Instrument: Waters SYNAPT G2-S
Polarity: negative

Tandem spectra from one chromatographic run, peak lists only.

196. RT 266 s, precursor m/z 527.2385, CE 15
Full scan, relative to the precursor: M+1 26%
	527.2414[28.5]
	509.1531[5.5]
	395.9549[8.0]
	362.1758[8.5]
	327.8021[5.2]
	321.2112[8.4]
	321.2025[24.1]
	320.1898[38.1]
	319.1863[100.0]
	314.0047[5.7]
	307.9631[5.7]
	283.1814[6.5]
	272.1261[18.5]
	247.0499[5.2]
	238.1097[9.3]
	145.0280[5.5]
	107.0511[7.3]
	85.0283[5.2]

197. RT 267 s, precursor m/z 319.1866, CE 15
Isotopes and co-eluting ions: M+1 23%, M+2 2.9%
	272.8272[29.6]
	258.9160[50.0]
	243.1107[27.8]
	243.0641[85.2]
	228.8734[42.6]
	227.8789[38.9]
	224.0644[37.0]
	219.0291[61.1]
	212.0360[42.6]
	211.0756[33.3]
	201.9935[31.5]
	195.0296[47.9]
	176.0455[100.0]
	166.0881[31.5]
	135.8279[27.8]
	134.0338[27.8]
	122.0630[37.0]

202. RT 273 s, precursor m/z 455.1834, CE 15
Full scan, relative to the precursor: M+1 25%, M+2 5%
	455.1837[58.5]
	387.1966[18.1]
	387.1544[21.6]
	307.0625[14.1]
	283.1173[17.6]
	279.1643[21.8]
	279.1583[61.1]
	261.1435[33.7]
	235.1682[100.0]
	222.1430[23.1]
	217.1583[27.1]
	163.1105[30.2]
	161.9091[16.1]
	149.0947[19.6]
	135.0070[23.1]
	115.0032[14.1]
	99.0083[19.1]
	71.0161[16.6]

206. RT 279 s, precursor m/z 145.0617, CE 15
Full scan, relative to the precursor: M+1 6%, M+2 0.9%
	56.7005[100.0]

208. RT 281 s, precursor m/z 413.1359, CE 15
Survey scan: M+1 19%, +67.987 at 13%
	367.1322[3.6]
	347.1554[2.3]
	346.1535[19.5]
	345.1508[100.0]
	285.1313[2.6]
	113.0244[9.0]

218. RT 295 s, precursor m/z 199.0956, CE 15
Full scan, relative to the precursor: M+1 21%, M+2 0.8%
	199.0933[100.0]
	138.8991[42.8]
	67.4724[34.7]

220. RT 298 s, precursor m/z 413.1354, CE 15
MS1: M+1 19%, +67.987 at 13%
	395.1113[2.0]
	368.1342[3.5]
	355.0730[3.2]
	346.1540[33.6]
	345.1494[100.0]
	310.1345[2.3]
	308.9884[2.0]
	296.0886[2.0]
	277.0396[2.3]
	197.1019[2.5]
	195.8675[2.8]
	150.0426[2.4]
	131.0313[2.6]
	113.0230[2.0]
	86.0853[3.5]
	85.0295[5.7]

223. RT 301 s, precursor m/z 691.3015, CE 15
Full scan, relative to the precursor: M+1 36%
	347.1561[2.5]
	346.1538[18.5]
	345.1502[100.0]
	113.0238[2.1]

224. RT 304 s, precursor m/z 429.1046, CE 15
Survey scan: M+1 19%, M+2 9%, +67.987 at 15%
	383.1621[4.5]
	369.1880[4.7]
	348.1661[4.7]
	348.1579[7.2]
	347.1597[4.2]
	346.1513[11.7]
	345.1581[26.3]
	345.1489[100.0]
	257.1759[8.4]
	255.1588[4.6]
	255.1521[8.9]
	221.1146[4.9]
	219.0625[7.0]
	157.0091[5.0]
	154.1242[5.1]
	117.0157[5.1]
	113.0231[8.7]
	87.0088[12.2]

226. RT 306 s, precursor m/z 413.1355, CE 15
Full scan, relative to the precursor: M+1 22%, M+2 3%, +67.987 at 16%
	406.9291[14.7]
	395.1707[26.7]
	369.1708[9.5]
	347.1676[22.9]
	346.8414[9.1]
	346.1633[23.3]
	346.1503[18.0]
	345.1522[100.0]
	345.1438[71.2]
	279.1355[11.2]
	270.8628[11.2]
	241.1407[9.1]
	227.1045[9.1]
	193.0320[10.3]
	190.9269[14.2]
	131.0696[12.5]
	113.0245[13.8]
	105.0281[13.8]

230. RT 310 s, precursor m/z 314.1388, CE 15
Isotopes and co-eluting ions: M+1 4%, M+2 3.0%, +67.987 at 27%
	253.1443[98.9]
	248.0985[27.2]
	241.1779[58.2]
	235.0962[66.0]
	228.8897[29.1]
	216.9898[29.1]
	216.0404[33.0]
	204.0419[33.0]
	185.0988[100.0]
	185.0909[33.0]
	162.0432[31.0]
	152.9167[48.5]
	149.9086[28.7]
	147.8931[36.9]
	91.0755[27.2]

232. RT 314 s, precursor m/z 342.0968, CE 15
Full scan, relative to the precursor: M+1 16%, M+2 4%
	342.0988[17.2]
	263.1459[7.3]
	262.1423[100.0]
	191.0699[5.2]
	135.0443[9.0]
	123.0414[2.0]
